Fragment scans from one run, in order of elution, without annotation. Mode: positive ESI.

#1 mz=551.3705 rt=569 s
MZ | 551.371 | 174.069 | 191.018 | 249.060 | 447.293 | 175.070 | 307.102 | 232.112 | 193.016 | 247.048 | 481.227 | 423.184 | 549.375 | 189.004 | 203.091 | 209.028 | 305.098 | 204.083
Int. | 100.0 | 3.4 | 2.5 | 2.5 | 2.5 | 2.4 | 2.3 | 2.2 | 2.2 | 2.1 | 1.8 | 1.8 | 1.7 | 1.7 | 1.6 | 1.6 | 1.6 | 1.6

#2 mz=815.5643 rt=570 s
MZ | 815.564 | 634.581
Int. | 100.0 | 0.6

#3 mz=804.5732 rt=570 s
MZ | 447.293 | 389.252 | 505.335 | 563.378 | 117.089 | 175.131 | 621.421 | 679.463 | 737.507 | 795.547 | 233.174 | 331.209 | 115.074 | 186.122 | 157.120 | 157.102 | 506.340 | 564.382
Int. | 100.0 | 95.6 | 85.7 | 83.8 | 81.1 | 75.3 | 74.7 | 67.3 | 59.5 | 41.6 | 39.9 | 39.9 | 37.9 | 37.9 | 34.9 | 31.4 | 27.4 | 27.4

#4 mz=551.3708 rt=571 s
MZ | 551.371 | 249.061 | 203.091 | 307.101 | 261.134 | 175.069 | 174.070 | 209.029 | 447.285 | 264.269 | 189.007 | 389.260 | 305.087 | 423.182 | 347.137 | 337.106 | 247.045 | 191.018
Int. | 100.0 | 4.1 | 3.4 | 3.2 | 2.8 | 2.3 | 2.2 | 2.0 | 1.9 | 1.8 | 1.8 | 1.8 | 1.6 | 1.6 | 1.5 | 1.5 | 1.4 | 1.2

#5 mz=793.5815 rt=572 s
MZ | 117.089 | 175.131 | 108.084 | 233.173 | 115.074 | 157.120 | 137.105 | 99.078 | 87.042 | 166.125 | 367.270 | 425.311 | 176.134 | 97.064 | 291.216 | 309.227 | 173.115 | 349.258
Int. | 100.0 | 95.9 | 73.1 | 50.9 | 46.6 | 46.4 | 41.8 | 32.1 | 30.7 | 18.6 | 16.8 | 12.8 | 12.1 | 11.6 | 10.6 | 10.2 | 9.9 | 8.4

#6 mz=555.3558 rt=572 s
MZ | 552.040 | 552.377 | 249.063 | 247.045 | 174.068 | 191.020 | 365.147 | 552.707 | 307.102 | 551.705 | 175.067 | 389.250 | 309.098 | 423.187 | 505.338 | 447.289 | 203.089 | 481.234
Int. | 100.0 | 75.2 | 41.3 | 27.2 | 25.7 | 24.9 | 24.1 | 23.3 | 22.8 | 22.5 | 18.7 | 17.8 | 17.7 | 17.6 | 17.6 | 16.8 | 13.3 | 12.3

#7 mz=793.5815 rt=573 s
MZ | 117.089 | 175.131 | 108.084 | 115.073 | 233.174 | 87.043 | 157.120 | 99.078 | 137.105 | 166.126 | 367.270 | 101.095 | 176.134 | 291.214 | 173.116 | 309.225 | 159.136 | 118.092
Int. | 100.0 | 80.3 | 62.7 | 51.0 | 38.8 | 36.1 | 32.6 | 28.4 | 26.4 | 19.0 | 12.3 | 10.4 | 9.8 | 9.5 | 8.2 | 7.2 | 7.1 | 7.0

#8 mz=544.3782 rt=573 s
MZ | 261.145 | 389.250 | 447.294 | 409.263 | 505.336 | 380.245 | 262.148 | 467.305 | 117.089 | 438.283 | 351.226 | 175.131 | 331.206 | 409.771 | 448.294 | 506.339 | 337.102 | 445.276
Int. | 100.0 | 28.5 | 28.0 | 18.6 | 17.2 | 13.6 | 12.2 | 11.9 | 11.7 | 11.4 | 10.6 | 10.3 | 9.5 | 9.3 | 7.2 | 7.0 | 6.8 | 6.8

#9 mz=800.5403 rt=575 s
MZ | 800.540 | 447.293 | 389.251 | 505.335 | 563.379 | 621.421 | 117.089 | 679.463 | 115.073 | 175.131 | 737.506 | 795.550 | 233.173 | 445.278 | 331.207 | 157.120 | 503.320 | 387.235
Int. | 100.0 | 33.6 | 29.8 | 29.6 | 27.1 | 26.3 | 24.8 | 21.1 | 20.0 | 18.4 | 18.4 | 13.3 | 13.2 | 11.8 | 11.2 | 11.2 | 10.3 | 9.3

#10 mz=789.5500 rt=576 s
MZ | 117.089 | 175.132 | 87.042 | 108.083 | 157.120 | 233.174 | 115.074 | 417.247 | 99.078 | 475.290 | 787.042 | 359.204 | 137.105 | 787.538 | 101.094 | 200.121 | 166.124 | 533.328
Int. | 100.0 | 79.4 | 68.7 | 65.9 | 50.6 | 46.4 | 40.0 | 28.2 | 27.2 | 25.1 | 23.5 | 17.8 | 16.5 | 15.5 | 15.4 | 13.8 | 13.1 | 12.4

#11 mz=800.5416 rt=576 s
MZ | 800.542 | 447.293 | 505.335 | 117.089 | 389.252 | 621.421 | 563.378 | 679.463 | 175.131 | 115.073 | 737.506 | 795.547 | 503.316 | 331.209 | 233.174 | 313.196 | 445.277 | 387.235
Int. | 100.0 | 14.7 | 12.9 | 12.1 | 12.0 | 10.0 | 9.9 | 9.6 | 8.7 | 8.3 | 8.3 | 6.0 | 5.7 | 5.0 | 4.8 | 4.4 | 4.4 | 4.2

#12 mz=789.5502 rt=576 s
MZ | 175.131 | 87.042 | 117.089 | 157.121 | 108.084 | 115.073 | 233.174 | 475.287 | 417.247 | 99.079 | 200.119 | 203.126 | 137.105 | 533.329 | 786.543 | 787.557 | 649.411 | 215.162
Int. | 100.0 | 99.1 | 98.9 | 67.7 | 60.2 | 59.3 | 50.0 | 37.9 | 36.5 | 28.3 | 27.4 | 26.7 | 24.6 | 23.8 | 21.3 | 20.1 | 19.9 | 18.4

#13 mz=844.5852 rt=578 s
MZ | 844.586 | 841.576 | 841.921 | 842.253 | 815.562 | 842.927 | 816.570 | 795.548 | 842.597 | 816.065 | 337.103 | 841.520 | 186.121 | 389.251 | 648.594 | 175.132 | 365.144 | 390.256
Int. | 100.0 | 2.1 | 2.0 | 1.4 | 1.4 | 1.1 | 1.1 | 1.1 | 1.0 | 1.0 | 1.0 | 0.8 | 0.8 | 0.7 | 0.7 | 0.7 | 0.7 | 0.6

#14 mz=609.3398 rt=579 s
MZ | 609.341 | 607.326 | 607.447 | 607.495 | 225.042 | 355.074 | 607.272 | 606.709
Int. | 100.0 | 32.4 | 3.5 | 3.3 | 2.6 | 2.0 | 1.8 | 1.6

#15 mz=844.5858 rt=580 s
MZ | 844.585 | 841.911 | 842.248 | 841.586 | 337.103 | 117.089 | 843.082
Int. | 100.0 | 1.0 | 0.9 | 0.8 | 0.6 | 0.5 | 0.5

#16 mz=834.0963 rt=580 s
MZ | 505.335 | 447.292 | 117.089 | 563.376 | 389.251 | 679.464 | 621.421 | 737.507 | 175.131 | 115.073 | 795.550 | 157.119 | 186.122 | 680.467 | 157.103 | 622.421 | 233.174 | 331.210
Int. | 100.0 | 91.1 | 87.8 | 87.1 | 79.8 | 70.5 | 63.6 | 61.4 | 54.3 | 52.0 | 50.2 | 38.7 | 33.0 | 31.4 | 30.3 | 30.1 | 29.8 | 29.4

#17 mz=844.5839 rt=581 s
MZ | 844.584 | 844.079 | 843.577 | 844.735
Int. | 100.0 | 10.9 | 10.6 | 0.6

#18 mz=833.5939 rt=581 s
MZ | 447.293 | 505.334 | 117.089 | 389.252 | 563.377 | 679.462 | 175.131 | 621.421 | 737.504 | 795.549 | 186.122 | 115.073 | 157.102 | 233.173 | 331.209 | 157.119 | 506.339 | 503.320
Int. | 100.0 | 91.1 | 86.3 | 83.3 | 75.8 | 66.7 | 64.7 | 60.1 | 53.1 | 46.3 | 39.4 | 39.2 | 35.4 | 31.6 | 31.1 | 30.8 | 27.8 | 27.0

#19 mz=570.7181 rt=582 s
MZ | 570.718 | 337.105 | 174.069 | 365.144 | 249.063 | 115.962 | 563.381 | 204.093 | 505.327 | 567.887 | 251.063 | 232.111 | 423.190 | 191.017 | 203.089 | 389.249 | 567.387
Int. | 100.0 | 2.3 | 2.3 | 2.2 | 1.7 | 1.5 | 1.5 | 1.4 | 1.3 | 1.3 | 1.2 | 1.2 | 1.2 | 1.1 | 1.0 | 1.0 | 0.9

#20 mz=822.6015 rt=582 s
MZ | 117.089 | 175.132 | 108.084 | 233.173 | 115.074 | 137.105 | 157.120 | 87.043 | 99.078 | 166.126 | 367.267 | 425.309 | 291.216 | 309.226 | 176.135 | 159.138 | 173.114 | 118.095
Int. | 100.0 | 93.1 | 82.6 | 52.0 | 46.7 | 39.8 | 29.8 | 25.9 | 24.6 | 20.3 | 14.8 | 12.9 | 12.3 | 11.0 | 10.9 | 9.4 | 8.4 | 7.6

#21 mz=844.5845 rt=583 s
MZ | 844.584 | 843.576 | 844.079
Int. | 100.0 | 11.1 | 10.3

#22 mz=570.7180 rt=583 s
MZ | 570.718 | 174.069 | 203.092 | 249.061 | 232.111 | 365.149 | 563.379 | 481.235 | 155.076 | 154.055 | 231.045 | 183.076 | 191.018 | 305.090 | 204.089 | 347.138 | 233.109 | 505.338
Int. | 100.0 | 2.6 | 2.6 | 2.2 | 1.7 | 1.6 | 1.6 | 1.5 | 1.4 | 1.2 | 1.2 | 1.1 | 1.1 | 1.1 | 0.9 | 0.9 | 0.9 | 0.9

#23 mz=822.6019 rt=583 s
MZ | 175.131 | 117.089 | 108.084 | 233.173 | 115.074 | 157.120 | 137.105 | 87.043 | 99.078 | 367.269 | 166.126 | 291.216 | 309.226 | 159.137 | 425.311 | 176.133 | 101.095 | 483.354
Int. | 100.0 | 94.8 | 66.7 | 43.3 | 43.2 | 42.0 | 30.1 | 24.0 | 20.4 | 15.2 | 14.2 | 13.6 | 10.2 | 9.8 | 8.5 | 7.2 | 6.9 | 6.6

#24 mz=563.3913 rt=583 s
MZ | 447.293 | 389.250 | 438.285 | 409.265 | 380.247 | 467.306 | 351.222 | 331.209 | 505.335 | 371.239 | 438.792 | 313.196 | 387.236 | 175.130 | 117.090 | 448.296 | 496.828 | 496.334
Int. | 100.0 | 96.3 | 73.4 | 69.5 | 63.3 | 54.9 | 47.0 | 46.7 | 39.8 | 39.7 | 37.3 | 36.2 | 35.1 | 32.5 | 28.8 | 26.6 | 25.9 | 24.8

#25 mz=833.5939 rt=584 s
MZ | 447.293 | 117.089 | 563.377 | 505.336 | 389.251 | 679.464 | 621.421 | 175.131 | 737.506 | 795.548 | 115.074 | 186.122 | 233.173 | 157.120 | 331.208 | 157.102 | 503.321 | 99.079
Int. | 100.0 | 85.0 | 82.2 | 79.2 | 78.9 | 73.7 | 67.8 | 64.8 | 57.7 | 46.7 | 44.7 | 38.7 | 37.7 | 32.8 | 30.2 | 28.9 | 25.9 | 25.8

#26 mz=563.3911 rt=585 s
MZ | 389.249 | 447.293 | 409.266 | 438.285 | 380.246 | 505.336 | 467.310 | 175.130 | 313.195 | 117.090 | 371.236 | 496.328 | 331.209 | 445.276 | 438.789 | 380.748 | 351.222 | 467.809
Int. | 100.0 | 95.7 | 88.5 | 82.3 | 65.8 | 60.9 | 57.8 | 53.4 | 52.2 | 50.0 | 43.4 | 41.9 | 40.9 | 39.9 | 37.4 | 34.4 | 32.5 | 31.4

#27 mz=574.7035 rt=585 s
MZ | 571.386 | 571.720 | 572.053 | 571.053 | 249.062 | 563.380 | 247.045 | 447.296 | 174.070 | 191.019 | 307.100 | 337.107 | 505.334 | 365.145 | 175.066 | 203.090 | 251.059 | 481.228
Int. | 100.0 | 43.7 | 20.1 | 17.5 | 11.9 | 9.9 | 9.3 | 7.5 | 7.5 | 7.4 | 7.2 | 7.1 | 7.0 | 6.9 | 6.7 | 6.2 | 6.0 | 5.7

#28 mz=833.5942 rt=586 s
MZ | 447.293 | 505.336 | 389.251 | 117.089 | 621.420 | 563.378 | 175.131 | 679.463 | 737.505 | 795.548 | 115.074 | 186.122 | 830.063 | 233.173 | 157.120 | 157.102 | 331.208 | 830.566
Int. | 100.0 | 83.4 | 82.8 | 80.5 | 78.0 | 73.1 | 68.8 | 68.6 | 58.0 | 40.0 | 36.5 | 35.9 | 35.7 | 35.5 | 34.8 | 34.1 | 30.7 | 27.2

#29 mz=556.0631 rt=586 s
MZ | 175.131 | 447.294 | 505.336 | 389.250 | 117.089 | 108.084 | 87.041 | 115.074 | 157.121 | 137.105 | 99.079 | 233.174 | 331.207 | 429.282 | 313.198 | 390.252 | 445.281 | 506.341
Int. | 100.0 | 92.1 | 91.6 | 87.7 | 84.9 | 74.1 | 67.6 | 61.5 | 53.4 | 42.9 | 42.8 | 36.2 | 28.9 | 28.6 | 27.1 | 25.6 | 23.4 | 23.1

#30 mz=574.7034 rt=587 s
MZ | 571.386 | 571.720 | 571.050 | 247.045 | 572.053 | 174.069 | 249.060 | 572.393 | 365.146 | 563.380 | 337.104 | 505.331 | 191.019 | 447.293 | 307.102 | 389.249 | 423.189 | 175.067
Int. | 100.0 | 47.3 | 11.9 | 11.3 | 10.2 | 10.1 | 9.3 | 9.0 | 8.9 | 8.8 | 7.3 | 7.0 | 6.7 | 6.3 | 6.1 | 5.0 | 4.7 | 4.4

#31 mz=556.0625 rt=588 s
MZ | 447.293 | 389.252 | 117.089 | 108.084 | 505.336 | 175.132 | 115.074 | 157.120 | 99.079 | 448.299 | 233.175 | 87.042 | 137.105 | 331.207 | 503.321 | 390.254 | 487.324 | 429.285
Int. | 100.0 | 92.1 | 79.6 | 76.7 | 74.2 | 64.9 | 49.8 | 46.0 | 42.4 | 41.6 | 40.4 | 38.8 | 36.4 | 36.3 | 25.6 | 25.5 | 21.4 | 21.0

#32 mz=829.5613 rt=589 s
MZ | 829.561 | 447.294 | 621.421 | 505.337 | 563.378 | 117.089 | 389.251 | 679.463 | 175.131 | 737.506 | 795.548 | 115.073 | 157.119 | 186.122 | 331.208 | 233.172 | 313.199 | 445.277
Int. | 100.0 | 32.7 | 27.1 | 25.6 | 25.4 | 25.2 | 24.7 | 23.9 | 21.3 | 20.9 | 17.0 | 16.1 | 11.4 | 11.2 | 10.8 | 9.9 | 9.2 | 9.2

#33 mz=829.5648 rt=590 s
MZ | 829.561 | 447.293 | 389.251 | 505.336 | 117.089 | 621.420 | 563.377 | 679.463 | 737.507 | 175.131 | 795.545 | 186.121 | 115.073 | 331.209 | 233.172 | 157.102 | 157.119 | 313.198
Int. | 100.0 | 33.5 | 25.9 | 25.1 | 22.9 | 21.6 | 20.9 | 18.9 | 18.0 | 17.5 | 12.2 | 10.7 | 10.2 | 9.3 | 9.0 | 8.5 | 7.5 | 7.3

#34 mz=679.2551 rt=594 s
MZ | 365.135 | 337.104 | 366.138 | 338.103 | 367.144 | 664.629 | 677.474
Int. | 100.0 | 42.6 | 19.8 | 5.9 | 2.8 | 2.4 | 2.3

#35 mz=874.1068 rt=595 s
MZ | 874.107 | 872.599 | 871.595 | 872.085 | 447.293
Int. | 100.0 | 16.2 | 0.8 | 0.7 | 0.7

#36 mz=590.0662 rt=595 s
MZ | 590.065 | 175.069 | 203.087 | 174.072 | 247.047 | 249.059 | 505.333 | 87.043 | 305.174 | 177.124 | 117.958 | 191.016 | 588.452 | 559.017 | 365.143 | 334.239 | 347.130 | 389.252
Int. | 100.0 | 1.6 | 1.5 | 1.4 | 1.4 | 1.3 | 1.2 | 1.1 | 1.1 | 1.0 | 1.0 | 1.0 | 1.0 | 0.9 | 0.8 | 0.8 | 0.8 | 0.8

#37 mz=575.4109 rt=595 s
MZ | 575.415 | 117.090 | 447.293 | 99.079 | 157.120 | 389.248 | 108.084 | 175.132 | 563.379 | 87.043 | 505.334 | 337.103 | 331.205 | 115.074 | 445.274 | 137.104 | 503.318 | 186.122
Int. | 100.0 | 48.7 | 40.5 | 32.9 | 32.8 | 31.7 | 30.7 | 26.3 | 26.1 | 25.2 | 22.7 | 21.9 | 20.3 | 17.1 | 14.7 | 13.4 | 13.1 | 12.6

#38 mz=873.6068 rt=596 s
MZ | 873.606 | 872.092
Int. | 100.0 | 0.7

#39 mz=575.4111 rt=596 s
MZ | 117.089 | 108.084 | 175.132 | 575.417 | 447.292 | 505.338 | 157.121 | 115.073 | 389.253 | 137.104 | 563.377 | 87.042 | 337.106 | 233.173 | 448.295 | 99.079 | 445.276 | 429.286
Int. | 100.0 | 94.6 | 82.3 | 72.1 | 69.1 | 64.5 | 56.2 | 51.3 | 49.6 | 46.4 | 46.2 | 44.5 | 36.9 | 26.0 | 25.3 | 24.6 | 22.6 | 21.2

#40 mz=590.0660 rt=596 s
MZ | 590.065 | 247.045 | 249.062 | 333.204 | 174.068 | 365.140 | 117.089 | 389.246 | 305.172 | 175.068 | 203.092 | 177.125 | 209.029 | 262.131 | 191.021 | 251.060 | 563.378 | 307.098
Int. | 100.0 | 1.7 | 1.7 | 1.7 | 1.6 | 1.3 | 1.2 | 1.2 | 1.2 | 1.1 | 1.0 | 1.0 | 0.8 | 0.8 | 0.8 | 0.7 | 0.7 | 0.7

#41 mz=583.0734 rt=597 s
MZ | 447.295 | 389.251 | 438.287 | 467.310 | 380.244 | 409.266 | 117.089 | 505.335 | 409.767 | 313.199 | 438.789 | 331.208 | 496.329 | 445.276 | 175.130 | 115.073 | 387.234 | 371.242
Int. | 100.0 | 84.4 | 80.0 | 64.3 | 62.4 | 52.2 | 44.7 | 43.5 | 39.6 | 38.2 | 38.1 | 37.4 | 36.8 | 36.0 | 34.2 | 33.2 | 31.7 | 31.4

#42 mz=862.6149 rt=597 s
MZ | 447.293 | 389.251 | 505.336 | 117.089 | 621.419 | 679.462 | 737.506 | 175.131 | 563.378 | 186.122 | 795.545 | 233.173 | 115.073 | 331.208 | 157.119 | 157.102 | 859.085 | 853.585
Int. | 100.0 | 91.7 | 84.2 | 78.6 | 75.7 | 70.7 | 69.4 | 68.3 | 66.6 | 49.6 | 48.5 | 45.7 | 45.2 | 37.9 | 37.1 | 35.3 | 34.5 | 30.9

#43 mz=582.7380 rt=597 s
MZ | 389.250 | 447.294 | 409.266 | 438.289 | 117.090 | 380.242 | 505.333 | 467.311 | 496.331 | 467.809 | 331.210 | 175.131 | 313.196 | 438.791 | 380.748 | 387.235 | 445.276 | 351.224
Int. | 100.0 | 91.5 | 79.8 | 77.8 | 77.6 | 60.8 | 56.9 | 55.7 | 53.1 | 47.0 | 45.3 | 44.4 | 42.4 | 41.9 | 40.4 | 40.4 | 37.2 | 34.3

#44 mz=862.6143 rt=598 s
MZ | 447.292 | 563.377 | 389.251 | 621.419 | 505.336 | 679.462 | 117.089 | 175.131 | 737.506 | 795.546 | 186.122 | 859.085 | 233.174 | 115.073 | 853.590 | 157.120 | 99.079 | 157.102
Int. | 100.0 | 88.8 | 83.5 | 80.3 | 80.3 | 80.3 | 79.7 | 73.9 | 69.1 | 53.1 | 50.5 | 47.7 | 43.8 | 40.9 | 37.5 | 36.1 | 31.9 | 31.2

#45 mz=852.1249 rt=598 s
MZ | 117.089 | 175.131 | 108.084 | 115.073 | 233.174 | 157.121 | 137.105 | 87.042 | 99.079 | 166.126 | 367.268 | 291.215 | 101.094 | 425.310 | 176.134 | 215.162 | 309.226 | 159.136
Int. | 100.0 | 98.9 | 73.8 | 60.6 | 47.0 | 42.8 | 30.1 | 22.8 | 21.9 | 18.2 | 15.8 | 14.6 | 12.4 | 11.4 | 11.3 | 10.4 | 10.2 | 9.8

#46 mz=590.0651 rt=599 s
MZ | 590.065 | 174.070 | 247.045 | 249.062 | 203.091 | 389.254 | 563.377 | 307.102 | 251.055 | 365.146 | 232.112 | 305.090 | 481.232 | 447.288 | 505.335 | 191.018 | 262.134 | 289.097
Int. | 100.0 | 2.4 | 1.4 | 1.3 | 1.2 | 1.0 | 0.9 | 0.9 | 0.9 | 0.9 | 0.9 | 0.8 | 0.8 | 0.8 | 0.8 | 0.7 | 0.7 | 0.7

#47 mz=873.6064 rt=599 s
MZ | 873.605 | 872.598 | 873.100
Int. | 100.0 | 9.7 | 9.2

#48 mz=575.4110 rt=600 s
MZ | 108.084 | 447.292 | 117.090 | 389.251 | 175.131 | 505.335 | 563.379 | 87.042 | 115.074 | 157.121 | 99.078 | 137.104 | 166.126 | 233.172 | 575.408 | 313.198 | 448.297 | 331.208
Int. | 100.0 | 88.5 | 74.1 | 73.9 | 70.2 | 69.7 | 57.5 | 51.2 | 46.0 | 45.9 | 43.2 | 37.5 | 33.0 | 32.9 | 32.5 | 26.7 | 26.2 | 25.9

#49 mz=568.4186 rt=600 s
MZ | 117.090 | 175.131 | 99.079 | 87.042 | 411.363 | 157.119 | 115.072 | 233.172 | 108.084 | 79.063 | 116.076 | 291.218 | 412.371 | 101.093 | 176.133 | 137.104 | 81.068 | 97.063
Int. | 100.0 | 57.3 | 56.6 | 47.1 | 36.7 | 31.2 | 27.6 | 19.6 | 17.6 | 14.5 | 11.1 | 9.2 | 8.4 | 7.4 | 6.1 | 6.0 | 5.9 | 5.6

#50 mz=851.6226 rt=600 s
MZ | 175.131 | 117.089 | 108.084 | 233.173 | 115.074 | 157.121 | 137.105 | 87.042 | 99.078 | 166.126 | 367.269 | 291.216 | 425.312 | 101.093 | 118.093 | 309.228 | 204.152 | 176.134
Int. | 100.0 | 97.1 | 59.0 | 43.8 | 41.4 | 40.0 | 36.4 | 31.0 | 23.5 | 16.7 | 16.0 | 14.9 | 9.8 | 9.4 | 9.4 | 9.3 | 7.1 | 6.9

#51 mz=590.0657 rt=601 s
MZ | 590.066 | 174.070 | 249.062 | 175.069 | 203.091 | 447.292 | 247.043 | 232.113 | 481.236 | 191.020 | 539.274 | 204.088 | 423.189 | 307.108 | 563.375 | 209.030 | 305.175 | 261.137
Int. | 100.0 | 2.1 | 1.9 | 1.6 | 1.2 | 1.1 | 0.9 | 0.9 | 0.8 | 0.8 | 0.8 | 0.8 | 0.8 | 0.7 | 0.7 | 0.7 | 0.7 | 0.6

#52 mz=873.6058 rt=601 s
MZ | 873.607 | 872.598 | 873.101
Int. | 100.0 | 7.4 | 6.9

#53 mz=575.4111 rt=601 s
MZ | 117.089 | 447.290 | 389.251 | 108.084 | 175.131 | 87.042 | 261.145 | 505.336 | 563.377 | 157.121 | 115.074 | 233.172 | 99.079 | 575.416 | 331.208 | 573.448 | 137.104 | 371.237
Int. | 100.0 | 82.1 | 74.5 | 72.2 | 71.7 | 68.6 | 67.9 | 63.7 | 56.5 | 53.2 | 52.3 | 39.1 | 35.3 | 35.2 | 32.9 | 32.6 | 30.0 | 24.2

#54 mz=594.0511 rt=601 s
MZ | 590.734 | 591.066 | 590.397 | 591.402 | 591.739 | 307.106 | 249.062 | 590.066 | 447.292 | 505.334 | 305.088 | 247.047 | 174.069 | 539.274 | 191.021 | 563.380 | 389.252 | 423.189
Int. | 100.0 | 45.0 | 23.7 | 17.5 | 4.8 | 4.3 | 4.3 | 4.2 | 4.1 | 3.8 | 3.7 | 3.6 | 3.4 | 3.3 | 3.0 | 3.0 | 2.8 | 2.6

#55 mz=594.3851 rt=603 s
MZ | 591.068 | 591.400 | 590.735 | 505.335 | 591.739 | 307.104 | 174.070 | 249.060 | 563.378 | 247.047 | 191.020 | 251.056 | 590.401 | 365.144 | 423.192 | 389.252 | 539.271 | 481.234
Int. | 100.0 | 37.3 | 21.5 | 11.8 | 11.4 | 10.9 | 10.1 | 9.2 | 8.8 | 8.5 | 7.7 | 7.4 | 7.1 | 7.0 | 6.3 | 5.5 | 5.4 | 5.2

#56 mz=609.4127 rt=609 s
MZ | 609.414 | 607.324 | 174.070 | 117.090 | 203.091 | 233.112 | 175.067 | 389.250 | 299.160 | 307.105 | 155.076 | 117.958 | 249.064 | 189.003 | 266.998 | 563.377 | 191.016 | 337.100
Int. | 100.0 | 7.0 | 2.1 | 1.8 | 1.8 | 1.7 | 1.6 | 1.5 | 1.3 | 1.3 | 1.3 | 1.3 | 1.2 | 1.1 | 1.1 | 1.0 | 0.9 | 0.9

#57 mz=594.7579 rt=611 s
MZ | 117.089 | 175.131 | 108.084 | 505.337 | 389.249 | 115.074 | 99.078 | 447.294 | 157.120 | 87.043 | 563.380 | 166.125 | 233.172 | 445.278 | 313.201 | 331.207 | 81.030 | 137.105
Int. | 100.0 | 95.2 | 94.0 | 72.0 | 71.6 | 63.7 | 60.7 | 58.7 | 58.1 | 48.7 | 45.2 | 37.8 | 37.6 | 28.9 | 28.3 | 26.6 | 22.4 | 22.1

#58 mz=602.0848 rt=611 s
MZ | 409.265 | 438.287 | 389.250 | 447.293 | 467.309 | 380.246 | 117.089 | 115.073 | 438.786 | 505.333 | 351.225 | 175.131 | 387.234 | 496.331 | 445.281 | 371.239 | 563.377 | 380.747
Int. | 100.0 | 94.6 | 83.1 | 75.4 | 68.4 | 61.7 | 59.9 | 52.9 | 52.2 | 49.6 | 49.3 | 48.2 | 45.0 | 44.9 | 41.6 | 39.7 | 38.8 | 37.0

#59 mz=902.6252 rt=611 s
MZ | 902.626 | 901.106 | 505.337 | 389.251 | 117.091
Int. | 100.0 | 0.6 | 0.6 | 0.5 | 0.5

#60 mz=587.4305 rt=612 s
MZ | 117.089 | 175.131 | 115.073 | 558.015 | 99.079 | 87.042 | 233.173 | 157.121 | 79.063 | 333.205 | 108.085 | 262.252 | 137.104 | 97.063 | 118.094 | 251.185 | 81.068 | 559.023
Int. | 100.0 | 44.1 | 40.7 | 33.3 | 32.3 | 25.7 | 23.5 | 22.0 | 17.7 | 17.6 | 14.6 | 12.4 | 11.3 | 9.8 | 8.2 | 7.7 | 6.7 | 6.3

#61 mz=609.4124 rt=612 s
MZ | 609.412 | 174.068 | 607.326 | 249.060 | 203.092 | 232.113 | 307.103 | 505.339 | 563.375 | 389.245 | 117.089 | 423.190 | 365.147 | 447.288 | 481.228 | 155.077 | 261.134 | 233.109
Int. | 100.0 | 2.7 | 2.0 | 1.4 | 1.3 | 1.0 | 0.9 | 0.9 | 0.9 | 0.8 | 0.8 | 0.8 | 0.7 | 0.7 | 0.6 | 0.6 | 0.6 | 0.6

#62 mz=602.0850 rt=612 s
MZ | 447.292 | 389.251 | 438.287 | 380.246 | 409.267 | 467.310 | 117.089 | 496.328 | 438.788 | 505.335 | 351.225 | 599.730 | 313.197 | 175.131 | 525.352 | 331.209 | 563.377 | 233.173
Int. | 100.0 | 84.0 | 80.8 | 75.0 | 69.5 | 57.4 | 53.8 | 51.8 | 46.5 | 45.0 | 41.7 | 39.4 | 39.4 | 39.0 | 38.8 | 34.7 | 34.0 | 30.3

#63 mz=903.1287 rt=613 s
MZ | 903.128 | 901.619
Int. | 100.0 | 13.9

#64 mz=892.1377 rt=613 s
MZ | 447.294 | 117.089 | 505.335 | 175.131 | 389.251 | 621.418 | 679.463 | 563.378 | 737.505 | 795.549 | 157.120 | 186.121 | 853.591 | 888.606 | 233.173 | 115.073 | 157.101 | 355.069
Int. | 100.0 | 97.7 | 77.4 | 75.4 | 74.4 | 69.5 | 69.1 | 63.9 | 61.0 | 52.6 | 51.3 | 45.6 | 41.7 | 41.4 | 37.9 | 37.4 | 33.7 | 31.8

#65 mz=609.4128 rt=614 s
MZ | 609.413 | 607.328 | 174.070 | 249.062 | 232.113 | 505.334 | 563.378 | 191.019 | 365.147 | 155.076 | 261.133 | 203.093 | 389.252 | 233.109 | 539.270 | 307.102 | 247.048 | 209.032
Int. | 100.0 | 2.3 | 1.5 | 1.4 | 1.1 | 1.0 | 0.9 | 0.9 | 0.9 | 0.9 | 0.8 | 0.8 | 0.7 | 0.6 | 0.6 | 0.6 | 0.6 | 0.5

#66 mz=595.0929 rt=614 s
MZ | 108.084 | 117.089 | 87.042 | 175.131 | 447.292 | 389.251 | 505.334 | 157.121 | 563.379 | 115.074 | 137.105 | 233.173 | 166.126 | 99.079 | 448.294 | 331.210 | 506.337 | 390.252
Int. | 100.0 | 85.3 | 79.5 | 76.8 | 75.3 | 73.6 | 64.1 | 58.2 | 48.4 | 44.6 | 42.7 | 42.5 | 42.4 | 41.8 | 22.9 | 21.7 | 20.9 | 20.1

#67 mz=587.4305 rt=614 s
MZ | 117.089 | 175.131 | 87.043 | 99.079 | 115.074 | 108.085 | 157.120 | 233.173 | 558.018 | 333.202 | 79.063 | 309.226 | 176.136 | 101.095 | 137.105 | 166.126 | 101.058 | 234.178
Int. | 100.0 | 68.6 | 51.9 | 46.3 | 45.5 | 30.2 | 29.2 | 26.9 | 24.1 | 15.4 | 15.3 | 9.5 | 9.1 | 8.5 | 7.2 | 7.1 | 6.7 | 5.4

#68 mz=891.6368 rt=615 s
MZ | 117.089 | 447.294 | 679.463 | 505.335 | 621.420 | 563.377 | 737.506 | 175.131 | 888.106 | 389.250 | 186.122 | 888.606 | 795.549 | 233.173 | 157.120 | 853.588 | 157.102 | 115.073
Int. | 100.0 | 86.6 | 83.4 | 75.9 | 75.8 | 72.6 | 67.8 | 67.6 | 65.7 | 63.7 | 56.2 | 53.9 | 50.1 | 42.3 | 38.2 | 36.6 | 36.1 | 34.5

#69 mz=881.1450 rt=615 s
MZ | 117.089 | 175.131 | 108.084 | 115.073 | 233.173 | 157.119 | 87.042 | 137.105 | 99.079 | 166.125 | 291.216 | 101.094 | 425.311 | 176.135 | 159.137 | 367.267 | 309.225 | 118.093
Int. | 100.0 | 98.8 | 74.1 | 51.2 | 50.0 | 44.1 | 31.5 | 27.6 | 25.4 | 23.2 | 17.2 | 12.1 | 12.1 | 11.7 | 11.1 | 10.6 | 10.4 | 10.3

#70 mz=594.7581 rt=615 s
MZ | 117.089 | 447.293 | 108.084 | 389.252 | 505.335 | 175.132 | 157.121 | 87.042 | 563.379 | 115.074 | 99.079 | 137.104 | 166.126 | 233.173 | 331.209 | 564.381 | 313.199 | 371.237
Int. | 100.0 | 84.2 | 83.3 | 70.8 | 64.0 | 62.4 | 59.8 | 59.5 | 47.8 | 45.2 | 41.4 | 33.9 | 31.1 | 30.1 | 26.7 | 24.1 | 23.4 | 19.5

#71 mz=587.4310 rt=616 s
MZ | 117.090 | 87.042 | 175.132 | 115.073 | 99.078 | 157.119 | 108.084 | 233.173 | 558.016 | 79.064 | 97.062 | 101.092 | 137.105 | 291.215 | 158.124 | 81.067 | 159.134 | 425.314
Int. | 100.0 | 44.1 | 43.6 | 34.9 | 30.6 | 28.7 | 23.8 | 23.2 | 20.2 | 8.5 | 7.9 | 6.9 | 6.8 | 6.1 | 5.0 | 4.9 | 4.8 | 4.7

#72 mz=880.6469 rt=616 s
MZ | 175.131 | 117.089 | 108.084 | 233.173 | 115.074 | 157.120 | 137.105 | 99.078 | 166.126 | 87.042 | 101.095 | 291.216 | 367.268 | 159.136 | 425.313 | 309.226 | 173.115 | 118.092
Int. | 100.0 | 86.8 | 61.9 | 50.9 | 46.7 | 39.1 | 36.4 | 27.0 | 26.0 | 20.7 | 15.6 | 14.5 | 13.4 | 11.1 | 11.0 | 9.9 | 8.4 | 7.3

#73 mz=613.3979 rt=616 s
MZ | 610.082 | 610.416 | 609.748 | 610.749 | 611.083 | 610.347 | 505.336 | 365.147 | 174.071 | 609.414 | 563.378 | 307.102 | 249.060 | 247.047 | 389.251 | 191.019
Int. | 100.0 | 54.7 | 29.0 | 14.9 | 5.4 | 4.5 | 3.7 | 3.5 | 3.4 | 3.4 | 3.1 | 3.1 | 3.0 | 2.8 | 2.6 | 2.3

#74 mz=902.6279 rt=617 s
MZ | 902.628 | 621.423 | 117.089
Int. | 100.0 | 0.6 | 0.5

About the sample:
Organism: Homo sapiens
Instrument: maXis
Preparation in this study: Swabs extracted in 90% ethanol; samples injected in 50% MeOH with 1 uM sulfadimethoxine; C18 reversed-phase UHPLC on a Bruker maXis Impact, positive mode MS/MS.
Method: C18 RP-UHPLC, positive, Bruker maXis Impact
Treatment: after probiotic supplement
Clinical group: pregnant
Material: rectal swab
Dataset: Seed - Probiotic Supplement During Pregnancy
